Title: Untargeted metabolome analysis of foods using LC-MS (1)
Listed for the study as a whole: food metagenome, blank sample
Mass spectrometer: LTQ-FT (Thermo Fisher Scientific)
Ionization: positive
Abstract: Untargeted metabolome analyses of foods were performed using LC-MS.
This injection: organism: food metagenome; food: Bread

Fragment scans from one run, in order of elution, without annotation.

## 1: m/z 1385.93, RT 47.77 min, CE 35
1368.0677  1.00
1051.7269  0.69
1238.1123  0.47
1368.7595  0.36
586.4852  0.26
1288.3125  0.24
768.4086  0.22
659.4226  0.17
1327.5688  0.14
1323.1326  0.08

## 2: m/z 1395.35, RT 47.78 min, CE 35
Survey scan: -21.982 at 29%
1366.8096  1.00
1248.7072  0.48
1242.3752  0.42
576.4498  0.39
1376.6307  0.34
1350.2672  0.33
1378.8237  0.31
1351.0374  0.26
976.1458  0.25
1359.0154  0.19

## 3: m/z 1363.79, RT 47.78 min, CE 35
1345.4669  1.00
1251.0535  0.41
1249.8102  0.34
1299.3959  0.33
1346.7362  0.27
1004.9746  0.26
749.9232  0.15
1231.5317  0.14
1335.8496  0.14
1266.2087  0.14

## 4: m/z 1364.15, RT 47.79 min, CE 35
1346.5822  1.00
1178.3383  0.86
800.2793  0.64
1319.4269  0.54
1298.1431  0.49
1345.7644  0.29
1149.7346  0.28
1353.9895  0.26
1276.9387  0.24
1235.8885  0.15

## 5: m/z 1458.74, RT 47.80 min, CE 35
1234.0107  1.00
1371.6010  0.31
435.3449  0.19
1235.3700  0.14
1441.8878  0.14

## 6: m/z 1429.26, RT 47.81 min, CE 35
1187.4965  1.00
1183.4031  0.79
1393.5598  0.69
651.5208  0.51
1180.3324  0.50
1410.7152  0.35
1299.2834  0.31
1124.5924  0.28
967.8744  0.26
1385.6271  0.25

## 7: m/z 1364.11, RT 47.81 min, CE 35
1249.9761  1.00
1348.0162  0.89
1346.6978  0.76
1130.4197  0.75
667.3862  0.50
1319.6311  0.46
839.9420  0.40
1005.3577  0.24
1275.2775  0.19

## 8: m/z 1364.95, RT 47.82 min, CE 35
1250.6074  1.00
1295.7291  0.68
1192.9800  0.61
1346.7296  0.51
791.0481  0.29
1348.0093  0.25
496.0933  0.17
481.0600  0.07

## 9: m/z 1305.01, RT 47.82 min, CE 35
831.3698  1.00
708.1134  0.56
851.3541  0.28
1269.7822  0.20

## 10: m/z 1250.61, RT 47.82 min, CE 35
1148.5604  1.00
1233.7793  0.78
990.3196  0.41
1023.4618  0.41
901.5332  0.38
533.9041  0.34
1232.4463  0.33
1053.7185  0.33
481.4304  0.32
1120.9012  0.26

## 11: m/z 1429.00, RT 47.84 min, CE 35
381.2108  1.00
1400.6183  0.94
1042.7120  0.49
846.2484  0.40
1072.2197  0.37
1411.8038  0.31
1283.9410  0.27
1228.8721  0.27
620.3657  0.22
1303.2458  0.22

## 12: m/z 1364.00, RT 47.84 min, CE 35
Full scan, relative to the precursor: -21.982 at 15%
1317.7365  1.00
1073.9939  0.59
896.3082  0.46
1275.3199  0.36
856.7215  0.35
1054.6060  0.22
1346.0570  0.19
857.5751  0.19
1106.3323  0.18
797.5386  0.15

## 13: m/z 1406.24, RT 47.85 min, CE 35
1388.8453  1.00
1307.8124  0.81
1167.1268  0.45
1374.2498  0.44
1267.7994  0.36
570.4269  0.28
1079.6599  0.23
1136.0986  0.20
1218.3013  0.17
726.8313  0.16

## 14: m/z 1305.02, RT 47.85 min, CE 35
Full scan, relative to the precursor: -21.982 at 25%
1246.9497  1.00
876.3475  0.77
1289.1578  0.76
1204.3198  0.53
1060.5867  0.45
501.4301  0.45
1287.9832  0.45
751.5280  0.40
1276.7723  0.39
713.8661  0.34

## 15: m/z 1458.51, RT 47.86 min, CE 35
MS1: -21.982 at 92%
629.7271  1.00
932.6299  0.37
718.4770  0.18
834.8265  0.12
585.4420  0.10
1359.7466  0.08

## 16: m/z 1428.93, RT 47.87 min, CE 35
963.7748  1.00
1411.0343  0.79
1393.4106  0.68
837.8804  0.57
1039.3651  0.55
1098.6494  0.52
1031.4254  0.50
767.5153  0.47
537.4146  0.47
1356.4153  0.40

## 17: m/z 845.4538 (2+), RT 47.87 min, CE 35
724.0059  1.00
788.2115  0.93
723.2060  0.83
761.3609  0.83
1375.7327  0.72
902.6137  0.67
1049.6143  0.64
1374.6002  0.60
762.1069  0.57
973.5954  0.46

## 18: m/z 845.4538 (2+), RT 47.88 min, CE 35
723.5676  1.00
761.6246  0.64
760.5056  0.64
788.3584  0.55
902.6003  0.55
1374.7367  0.45
687.9485  0.39
831.6495  0.36
837.0746  0.36
1049.6038  0.35

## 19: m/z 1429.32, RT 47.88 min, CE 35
944.6650  1.00
1166.5818  0.71
811.6357  0.68
1329.6096  0.55
1167.7552  0.47
1411.4990  0.42
1297.7277  0.37
1000.1604  0.34
393.1964  0.32
1301.5830  0.32

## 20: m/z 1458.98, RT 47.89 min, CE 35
1443.8367  1.00
735.4576  0.52
1345.3049  0.33
1441.9811  0.26
546.5370  0.22
1440.7374  0.17
955.5918  0.15

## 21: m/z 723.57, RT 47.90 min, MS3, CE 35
665.8644  1.00
601.8641  0.70
543.5552  0.60
657.4127  0.44
638.9414  0.40
636.0070  0.39
714.5003  0.39
672.5613  0.38
650.1973  0.23
488.6357  0.22

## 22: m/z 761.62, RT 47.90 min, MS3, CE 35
748.0252  1.00
739.7608  0.89
634.6250  0.62
638.9487  0.54
679.4368  0.51
677.4614  0.27
699.5163  0.27
270.1482  0.24
688.5757  0.24
542.5751  0.19

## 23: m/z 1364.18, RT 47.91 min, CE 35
784.4366  1.00
736.0835  0.96
1191.1008  0.82
1250.9824  0.46
796.7024  0.41
1346.6201  0.39
1233.0043  0.39
1020.4827  0.32
1122.4822  0.31
855.8395  0.30

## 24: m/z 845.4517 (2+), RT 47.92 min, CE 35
831.5095  1.00
723.6623  0.96
761.5211  0.89
823.0222  0.87
688.0579  0.85
1374.6792  0.85
836.7231  0.76
902.6976  0.72
1049.6985  0.46
687.2700  0.43

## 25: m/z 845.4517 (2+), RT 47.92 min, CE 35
1374.6448  1.00
902.5057  0.91
687.9289  0.89
1049.5243  0.83
723.5144  0.77
760.6022  0.69
796.1161  0.67
761.7062  0.67
687.1420  0.57
715.0352  0.55

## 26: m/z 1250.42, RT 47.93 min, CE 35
1136.7842  1.00
1233.9723  0.87
1164.2162  0.84
1008.1241  0.72
1232.5718  0.71
1071.6068  0.52
1205.7467  0.39
631.3948  0.38
721.6658  0.36
922.4388  0.31

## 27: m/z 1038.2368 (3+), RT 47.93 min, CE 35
1997.3988  1.00
1230.8961  0.69
1941.3409  0.23
1815.3435  0.19
715.1815  0.18
1948.7689  0.18
653.3812  0.14
1928.2885  0.14
1428.5775  0.13
1684.7426  0.13

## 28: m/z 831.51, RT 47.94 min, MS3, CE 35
766.1141  1.00
673.9507  0.68
757.4583  0.61
809.0465  0.54
692.5739  0.45
316.9910  0.40
701.0308  0.30
709.6879  0.30
774.0090  0.29
561.4324  0.28

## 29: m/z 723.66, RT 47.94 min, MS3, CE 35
552.8347  1.00
715.2763  0.90
675.2073  0.77
588.5533  0.65
361.1302  0.56
666.4447  0.52
639.1360  0.48
428.3726  0.30
714.1741  0.23
453.0474  0.23

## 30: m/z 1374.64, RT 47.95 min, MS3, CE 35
1346.8218  1.00
1128.9470  0.99
1049.4210  0.79
1032.6371  0.68
1147.8579  0.55
1340.6804  0.46
1033.3848  0.40
1356.9142  0.31
1330.0114  0.26
1242.9375  0.25

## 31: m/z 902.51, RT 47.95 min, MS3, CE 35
627.3046  1.00
600.6259  0.87
630.2656  0.35
608.3826  0.31

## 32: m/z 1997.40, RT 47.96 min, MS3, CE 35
1970.5115  1.00
1995.0708  0.54
1990.7576  0.40
1971.3435  0.38
1945.7424  0.37
1991.3694  0.34
1985.2605  0.22
1988.7561  0.20
1932.6489  0.15
1989.4705  0.13

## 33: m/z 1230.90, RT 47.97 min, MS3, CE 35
1033.7522  1.00
1014.5692  0.61
1032.7645  0.42
847.4086  0.35
915.7242  0.18
933.5122  0.16
555.4200  0.13
613.0187  0.11

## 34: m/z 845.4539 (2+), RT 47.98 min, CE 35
1374.7269  1.00
687.8176  0.96
761.4252  0.96
1049.6055  0.81
723.4962  0.71
831.5249  0.57
827.9670  0.57
822.8710  0.39
760.5569  0.36
787.5479  0.35

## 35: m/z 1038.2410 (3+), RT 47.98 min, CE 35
1997.2196  1.00
1990.3373  0.35
1894.1702  0.19
1999.9529  0.17
1977.8010  0.10
1918.5344  0.10
1992.2899  0.10
1999.0702  0.09
1937.1926  0.09
1993.1246  0.06

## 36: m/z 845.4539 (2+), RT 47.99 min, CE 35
1374.7086  1.00
831.8566  0.94
761.6829  0.82
902.4522  0.78
687.8744  0.77
723.5393  0.72
1049.6658  0.52
828.0123  0.45
836.7298  0.42
715.0914  0.40

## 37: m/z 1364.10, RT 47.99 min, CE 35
1303.4858  1.00
1216.6882  0.89
1346.6729  0.88
1281.3555  0.80
909.5786  0.64
1005.7288  0.39
1163.6737  0.37
1061.1676  0.30
688.4380  0.27
1025.3533  0.27

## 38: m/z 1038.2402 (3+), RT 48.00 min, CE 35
1928.4459  1.00
1917.6243  0.98
1968.3051  0.92
1935.8928  0.78
1981.6272  0.68
1832.6448  0.64
1902.4010  0.30
1973.2644  0.30
1893.5680  0.21
1922.7122  0.17

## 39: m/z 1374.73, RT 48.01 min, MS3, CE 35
1156.2941  1.00
1013.5406  0.88
1346.6758  0.87
1014.7788  0.79
555.4523  0.75
805.4545  0.45
1128.3373  0.42
530.6120  0.19
1356.6729  0.17

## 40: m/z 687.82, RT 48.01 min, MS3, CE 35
564.8820  1.00
621.7213  0.84
673.9642  0.77
566.2713  0.66
571.1062  0.61
512.0652  0.40
657.6279  0.37
538.4930  0.36
581.8650  0.34
590.7929  0.33

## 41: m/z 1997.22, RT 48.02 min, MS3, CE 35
1994.0906  1.00
1921.7979  0.57
1945.0974  0.25
1990.9426  0.20
1946.4146  0.18
1952.1467  0.17
1942.8730  0.16
1966.7263  0.10
1980.6328  0.10
1860.9292  0.09

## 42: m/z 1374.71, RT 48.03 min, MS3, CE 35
1357.7045  1.00
658.3149  1.00
599.6395  0.68
902.3770  0.67
721.9456  0.62
996.6919  0.39
1280.7201  0.39
1346.4370  0.24

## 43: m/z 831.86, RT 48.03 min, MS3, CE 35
824.1249  1.00
575.3788  0.67
723.6269  0.31
730.0092  0.29

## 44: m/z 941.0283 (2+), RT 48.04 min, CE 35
882.6002  1.00
1852.7169  0.60
1841.0125  0.48
1151.8359  0.46
1440.9460  0.35
731.6702  0.33
825.9833  0.32
923.6545  0.31
730.2898  0.29
1152.8362  0.28

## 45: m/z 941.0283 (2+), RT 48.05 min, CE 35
1824.1877  1.00
882.6791  0.18
730.7881  0.15
1874.2625  0.08
898.7071  0.08
1440.8383  0.06
1840.0428  0.06
868.6773  0.06
1460.9375  0.05
1151.8853  0.05

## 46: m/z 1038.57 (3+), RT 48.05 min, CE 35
1996.6732  1.00
1990.7267  0.18
1961.2708  0.14
1989.2131  0.08
1928.5924  0.08
1981.0144  0.08
1951.0509  0.07
1982.3624  0.07
1995.1139  0.06
1956.8312  0.06

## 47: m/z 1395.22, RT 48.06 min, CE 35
877.5527  1.00
1364.8555  0.89
799.6683  0.65
1228.7659  0.46
1229.8092  0.45
648.0889  0.42
777.5885  0.38
656.9984  0.38
1376.6360  0.37
667.3219  0.31

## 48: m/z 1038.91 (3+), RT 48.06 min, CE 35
1991.9161  1.00
1986.5509  0.93
1996.0184  0.47
1966.4408  0.21
1943.0199  0.20
1976.8406  0.16
1999.1394  0.15
1930.6207  0.14
1989.5182  0.12
1922.3000  0.09

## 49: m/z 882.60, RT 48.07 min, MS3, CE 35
865.0739  1.00
826.2629  1.00
868.5062  0.95
754.2188  0.63
697.6185  0.61
810.1160  0.46
817.4174  0.41
869.1441  0.41
737.3570  0.40
727.7252  0.40

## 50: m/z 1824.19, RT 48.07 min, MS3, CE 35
1720.0179  1.00
1780.4729  0.79
1705.7618  0.20
881.2092  0.19
1161.5022  0.12
1818.6334  0.09
667.1356  0.07

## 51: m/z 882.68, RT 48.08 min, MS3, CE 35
672.5859  1.00
847.5289  0.78
809.6008  0.52
728.0123  0.44
732.0909  0.43
421.3080  0.37
826.5605  0.26
292.0399  0.20
723.9730  0.19
565.2153  0.15

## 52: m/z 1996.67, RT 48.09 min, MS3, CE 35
1990.9578  1.00
1847.9065  0.44
1975.0044  0.37
1932.7964  0.23
1956.4099  0.17
1984.4993  0.16
1887.0879  0.09
1925.3359  0.07
1970.0603  0.06
1940.2576  0.04

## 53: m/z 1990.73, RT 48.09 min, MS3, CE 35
1923.6958  1.00
1900.2480  0.71
1947.5042  0.61
1979.7434  0.37
1974.6956  0.34
1985.8264  0.33
1961.3083  0.30
1895.5493  0.21
1975.6826  0.21
1970.4932  0.20

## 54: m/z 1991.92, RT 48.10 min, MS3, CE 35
1958.4944  1.00
1911.6414  0.43
1898.2124  0.38
1979.1223  0.36
1806.2458  0.23
1927.5186  0.23
1957.4824  0.18
1974.3740  0.17
1873.5229  0.10
1910.3840  0.05

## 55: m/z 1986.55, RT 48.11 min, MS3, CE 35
1980.9546  1.00
1952.6638  0.84
1851.5383  0.57
1933.9109  0.36
1941.4336  0.20
1945.8542  0.13
1966.2996  0.10
1905.6589  0.05
1961.6965  0.04
1975.4136  0.04

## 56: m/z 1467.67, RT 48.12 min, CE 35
554.5537  1.00
1352.2086  0.80
682.7449  0.75
1152.6755  0.46
420.5054  0.38
1213.7842  0.38
1450.9320  0.34

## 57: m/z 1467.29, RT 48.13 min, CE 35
930.5605  1.00
1298.3278  0.55
1089.0605  0.51
909.1692  0.39
583.3197  0.36
1337.6241  0.36

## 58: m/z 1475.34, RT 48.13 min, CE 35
1457.1019  1.00
1175.5262  0.80
1162.8074  0.58
1387.9806  0.37
1102.1052  0.30
1457.7178  0.25
1134.6868  0.24
1429.6968  0.24
839.5272  0.23
587.5405  0.22

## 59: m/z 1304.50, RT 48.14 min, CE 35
861.6555  1.00
823.2369  0.69
863.9728  0.56
1018.9689  0.49
1168.4043  0.48
1009.0074  0.46
828.5284  0.45
1037.8451  0.43
1287.5134  0.38
947.4620  0.35

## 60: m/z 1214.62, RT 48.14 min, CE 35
367.8438  1.00

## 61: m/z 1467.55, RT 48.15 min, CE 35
694.9990  1.00
740.7810  0.53
1352.8489  0.24
523.9130  0.23
829.6213  0.23

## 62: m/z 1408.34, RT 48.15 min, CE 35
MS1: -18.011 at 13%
964.0470  1.00
1054.1534  0.58
1162.7189  0.58
625.4421  0.54
1235.7542  0.43
1142.5090  0.36
919.4845  0.34
1286.3757  0.31
1002.0205  0.28
809.6163  0.27

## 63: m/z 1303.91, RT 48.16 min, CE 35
927.5176  1.00
1035.5870  0.79
1172.5854  0.78
1175.7427  0.64
1270.7539  0.55
1187.5679  0.47
1275.7261  0.41
863.7122  0.26
1285.4810  0.24
708.2143  0.21

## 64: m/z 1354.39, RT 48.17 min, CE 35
1336.7499  1.00
943.4657  0.63
627.6018  0.33
1319.1833  0.33
1137.1990  0.30
1310.8813  0.19
1126.4719  0.18
1291.0348  0.16
1156.9819  0.15
951.4600  0.12

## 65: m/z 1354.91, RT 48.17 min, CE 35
1337.8176  1.00
1226.6344  0.86
1292.6378  0.44
580.5811  0.41

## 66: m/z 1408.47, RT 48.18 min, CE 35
937.6412  1.00
1372.0059  0.65
925.6870  0.52
1245.8494  0.40
626.5724  0.18

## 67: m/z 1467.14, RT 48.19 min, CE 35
1124.5514  1.00
1397.9515  0.67
1449.9846  0.54

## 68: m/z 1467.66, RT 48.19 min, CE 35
1450.5422  1.00
1018.1926  0.76
1432.9519  0.66
906.2635  0.47
1437.7588  0.35

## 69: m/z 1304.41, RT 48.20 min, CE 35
1137.6768  1.00
1244.8193  0.55
951.3749  0.52
990.5288  0.30
1146.8403  0.18
598.7046  0.17
824.3547  0.14
848.2477  0.13
1176.7815  0.11
1287.4553  0.11

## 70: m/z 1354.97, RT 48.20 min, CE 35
1336.6282  1.00
1282.2124  0.83
1326.6346  0.63
1233.3142  0.30
1097.3020  0.29
1194.3062  0.23

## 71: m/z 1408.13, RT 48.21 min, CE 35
791.2494  1.00
829.6000  0.86
1220.2736  0.81
1389.6825  0.66
468.7632  0.36
1163.5048  0.30
1362.5657  0.22
1390.8425  0.21
1332.2361  0.18

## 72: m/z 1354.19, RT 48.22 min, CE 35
1128.7278  1.00
1326.2678  0.86
514.2800  0.83
1140.0857  0.80
1310.7314  0.73
774.5109  0.69
1139.3806  0.55
712.4424  0.47
1221.8247  0.40
1336.7511  0.33

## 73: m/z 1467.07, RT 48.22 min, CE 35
814.9784  1.00
1289.2715  0.90
1438.7054  0.63
1239.1947  0.56
1005.2719  0.54
1405.9023  0.52
1268.5826  0.43
975.4989  0.40
1449.0045  0.36

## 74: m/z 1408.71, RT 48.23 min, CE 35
1054.2952  1.00
525.6142  0.58
830.4178  0.52
811.1938  0.39
794.4056  0.36
1199.4171  0.30
1390.4761  0.30
1379.6841  0.27
1183.5339  0.27
1213.5991  0.23

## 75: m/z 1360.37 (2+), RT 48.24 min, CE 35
1934.3185  1.00
1901.9827  0.71
1995.0580  0.65
1955.0953  0.60
1981.5236  0.36
1963.6422  0.34
1989.6041  0.33
1985.3761  0.21
1909.3352  0.20
1870.9514  0.15

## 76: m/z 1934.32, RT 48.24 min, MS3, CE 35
1915.5811  1.00
1839.1653  0.45
1916.4368  0.35
1841.8835  0.14
1844.0652  0.13
1850.5920  0.11
1877.6052  0.11
1837.4565  0.11
1634.1482  0.10
1927.6912  0.10

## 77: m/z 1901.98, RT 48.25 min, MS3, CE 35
1893.0959  1.00
1855.3527  0.15
1850.9227  0.06
1900.4196  0.06
1857.0070  0.06
1875.8903  0.05
1542.8678  0.03
510.5773  0.02

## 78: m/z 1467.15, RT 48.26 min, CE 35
562.6505  1.00
1226.9392  0.87
657.3801  0.49
879.6185  0.35
1226.3125  0.25
1377.0251  0.13

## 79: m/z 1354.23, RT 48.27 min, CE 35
1177.6992  1.00
1208.4623  0.45
525.5103  0.29
1153.8442  0.23

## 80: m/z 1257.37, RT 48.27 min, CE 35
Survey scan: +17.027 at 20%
1242.0475  1.00
837.6134  0.72
1169.7499  0.72
1222.9126  0.63
787.5366  0.62
1234.4836  0.49
813.3755  0.47
748.4372  0.43
1239.2916  0.39
1129.0576  0.38

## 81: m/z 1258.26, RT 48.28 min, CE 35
793.3024  1.00
732.4096  0.71

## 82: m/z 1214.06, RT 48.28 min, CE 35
728.5557  1.00
641.4445  0.82
1151.7241  0.71
1100.8199  0.65
979.5836  0.64
931.8209  0.61
947.6283  0.57
845.1202  0.55
862.3765  0.48
967.8040  0.36

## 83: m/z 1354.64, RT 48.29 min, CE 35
1332.3792  1.00
1169.6711  0.74
1076.1781  0.48
1336.7076  0.42
1282.1390  0.41
1212.8468  0.33
872.3363  0.33
569.1311  0.33
687.6508  0.32
994.1710  0.30

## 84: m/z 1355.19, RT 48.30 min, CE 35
887.7217  1.00
1170.0527  0.63
1176.4885  0.62
870.2800  0.58
1217.5554  0.58
1103.4728  0.55
1320.8417  0.40
1281.7405  0.38
685.4492  0.29
732.2591  0.25

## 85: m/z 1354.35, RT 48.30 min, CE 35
897.1918  1.00
928.4717  0.93
468.9407  0.89
818.4733  0.72
1237.6110  0.69
1169.0637  0.52
1338.0242  0.49
1319.6256  0.26

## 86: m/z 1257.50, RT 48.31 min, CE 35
734.1870  1.00
977.0396  0.89
875.3824  0.87
799.9150  0.70
1021.9176  0.67
793.0151  0.57
1180.9375  0.50
869.3241  0.45
776.9294  0.45
1014.1102  0.45

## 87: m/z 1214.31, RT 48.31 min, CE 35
1111.0172  1.00
737.1852  0.96
831.3870  0.83
674.4343  0.67
1170.7048  0.64
999.0518  0.50
964.9590  0.40
954.6467  0.33
780.5912  0.29
892.8409  0.27

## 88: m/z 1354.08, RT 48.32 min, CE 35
1297.3146  1.00
1337.0305  0.88
455.4674  0.74
900.2816  0.70
966.3765  0.63
1309.5740  0.62
872.4928  0.59
1337.8013  0.50
1198.5148  0.36
1325.7052  0.34

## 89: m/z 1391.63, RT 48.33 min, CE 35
1244.6311  1.00
1178.7010  0.89
1003.4872  0.57
549.4925  0.43
1357.9752  0.40
1374.5229  0.34
1294.7700  0.32
885.7698  0.20
641.6724  0.19

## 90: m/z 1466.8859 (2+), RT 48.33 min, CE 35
1966.3860  1.00
1956.2543  0.89
1909.9362  0.55
1994.3837  0.22
1918.5243  0.19
1963.6678  0.16
1997.4808  0.07
1869.5084  0.07
1991.9934  0.06
1876.8124  0.06

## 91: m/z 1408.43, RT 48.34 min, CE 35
683.1885  1.00
1322.8224  0.57
1323.5256  0.56
919.3530  0.50
885.6559  0.48
593.3881  0.44
784.4359  0.43
1389.5404  0.42
1290.9240  0.41
747.9033  0.37

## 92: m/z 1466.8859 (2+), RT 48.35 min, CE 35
1992.3445  1.00
1962.7535  0.35
1968.1212  0.21
1904.0192  0.10
1978.1857  0.10
1902.2859  0.09
1931.3987  0.04
1916.0833  0.04
1800.8937  0.04
1973.6233  0.03

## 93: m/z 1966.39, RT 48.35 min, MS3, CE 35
1949.8162  1.00
1921.6582  0.25
1932.8235  0.17
1840.1853  0.05
1830.4565  0.04
1952.3994  0.03
1779.3179  0.03
1865.2485  0.03
1945.4895  0.02
1811.1653  0.02

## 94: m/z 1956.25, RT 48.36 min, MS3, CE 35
1954.4692  1.00
1818.2932  0.53
1945.4651  0.49
1795.5542  0.41
1950.0076  0.39
1860.1685  0.20
1947.4419  0.10
1946.7385  0.09
1830.9666  0.09
1941.5061  0.08

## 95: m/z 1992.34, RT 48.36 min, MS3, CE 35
1919.7517  1.00
1970.8794  1.00
1938.8909  0.99
1959.4207  0.78
1978.5168  0.72
1962.4624  0.63
1974.8694  0.61
1986.8203  0.39
1913.3215  0.26
1953.4727  0.24

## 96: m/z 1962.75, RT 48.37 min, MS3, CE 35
1920.2610  1.00
1956.6938  1.00
1959.0378  0.79
1943.4192  0.78
1960.5063  0.51
1941.4856  0.50
1948.7317  0.48
1940.6125  0.44
1936.1584  0.42
1903.3408  0.40

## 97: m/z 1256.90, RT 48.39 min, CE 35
797.5118  1.00
509.3232  0.91
826.7361  0.83
736.7656  0.77
761.5628  0.65
1181.5317  0.48

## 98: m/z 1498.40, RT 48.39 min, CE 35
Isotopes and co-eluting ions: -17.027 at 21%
1414.9600  1.00
1091.4448  0.31
935.1511  0.25
1035.6715  0.24
837.0829  0.21
1416.5076  0.21
1454.0059  0.18
1480.6255  0.09
1466.7631  0.05

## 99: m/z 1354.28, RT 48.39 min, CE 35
403.9450  1.00
695.5582  0.83
679.4878  0.72
1304.1270  0.53
1110.5471  0.34
1327.5935  0.30
624.4486  0.13

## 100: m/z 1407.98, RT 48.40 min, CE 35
916.2786  1.00
542.5631  0.53
834.5906  0.49
1261.4681  0.47
595.4673  0.34

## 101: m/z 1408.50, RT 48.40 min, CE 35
1390.5476  1.00
1033.5150  0.13
1167.5803  0.10
911.2881  0.09
1053.4835  0.08
432.8434  0.05
879.3237  0.05

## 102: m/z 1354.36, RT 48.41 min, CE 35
940.4840  1.00
425.2834  0.73
1336.8157  0.73
741.1175  0.54
1287.5400  0.48
1277.3424  0.33
683.9297  0.27
571.4700  0.25
1288.8951  0.24
1166.5121  0.17

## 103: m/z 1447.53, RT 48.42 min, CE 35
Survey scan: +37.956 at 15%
772.7678  1.00
1318.2178  0.98
1420.0167  0.77
1364.9691  0.77
917.2480  0.66
527.7817  0.45

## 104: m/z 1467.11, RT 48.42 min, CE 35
1448.7407  1.00
1119.7825  0.61
1208.7893  0.36
1449.6246  0.16

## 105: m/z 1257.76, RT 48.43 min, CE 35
1028.5400  1.00
753.1621  0.79
838.0592  0.75
905.9734  0.69
1137.6671  0.69
754.4144  0.62
1136.9836  0.61
865.1705  0.60
1034.1143  0.58
1066.2454  0.55

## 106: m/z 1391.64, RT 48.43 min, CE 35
1373.8629  1.00
863.6547  0.58
851.3221  0.46
1334.9985  0.44
767.0562  0.35
794.4300  0.34
515.7094  0.32
1308.6812  0.21
725.7598  0.20
443.2845  0.20

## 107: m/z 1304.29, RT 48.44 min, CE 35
1180.6401  1.00
1129.3708  0.83
832.5412  0.67
867.5479  0.64
1158.5070  0.59
761.5984  0.51
750.8226  0.48
866.8401  0.48
1108.4150  0.46
792.3094  0.46

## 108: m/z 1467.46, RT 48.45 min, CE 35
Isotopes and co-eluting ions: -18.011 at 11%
722.8613  1.00
922.3381  0.92
1083.1837  0.86
1422.8955  0.86
1299.3110  0.80
1347.9229  0.78
1423.6084  0.77
1439.0012  0.57
1098.1052  0.54
1449.2225  0.49

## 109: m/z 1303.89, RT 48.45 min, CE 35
998.6310  1.00
828.6772  0.91
1285.6757  0.90
844.1924  0.68
993.7839  0.65
922.8420  0.62
886.0138  0.55
597.2761  0.44
583.9440  0.41
896.7473  0.40

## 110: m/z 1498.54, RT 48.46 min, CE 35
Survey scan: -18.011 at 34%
1480.9117  1.00
736.5474  0.88
870.4007  0.84
1480.0828  0.79
1343.5601  0.64
1256.9136  0.34
1481.7224  0.30
609.3807  0.28
1329.6919  0.26
1186.6062  0.24

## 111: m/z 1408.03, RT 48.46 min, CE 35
1398.8138  1.00
700.3779  0.81
1390.7825  0.80
642.4683  0.62
793.4851  0.43
808.2280  0.36
1365.8748  0.34
1070.6577  0.26
1155.0885  0.25
1322.2539  0.22

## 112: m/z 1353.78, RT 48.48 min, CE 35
1325.8939  1.00
1256.5959  0.83
1122.4678  0.78
1336.2485  0.65
1221.7687  0.64
1289.3158  0.40
1319.5459  0.35
731.7360  0.24
750.2942  0.18

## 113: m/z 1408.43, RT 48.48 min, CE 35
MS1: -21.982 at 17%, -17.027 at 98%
1163.3411  1.00
1162.3917  0.87
1391.6278  0.57

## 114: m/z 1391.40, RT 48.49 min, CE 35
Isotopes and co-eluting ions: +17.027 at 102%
1253.4167  1.00
1243.1696  0.59
1201.7627  0.42
1374.0529  0.25
1308.0046  0.22
870.4720  0.22
517.3967  0.17

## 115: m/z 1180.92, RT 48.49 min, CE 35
767.3253  1.00
1163.0071  0.85
817.6100  0.85
994.8729  0.64
827.6993  0.64
1048.6589  0.48
721.4946  0.47
936.7552  0.39
903.6136  0.32
616.3365  0.32

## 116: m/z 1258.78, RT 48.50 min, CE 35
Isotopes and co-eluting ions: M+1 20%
1228.7191  1.00
775.9620  0.93
548.4128  0.88
876.5720  0.65
817.5390  0.59
1068.6765  0.47
777.5132  0.38
1025.0721  0.37
809.6328  0.34
1094.1748  0.31

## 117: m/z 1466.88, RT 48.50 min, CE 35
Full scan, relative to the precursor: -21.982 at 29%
1357.8112  1.00
1438.4690  0.54
1448.8748  0.32
1182.0012  0.14

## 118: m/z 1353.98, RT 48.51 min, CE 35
1335.6146  1.00
1055.0580  0.75
1325.5947  0.54
1265.3551  0.47
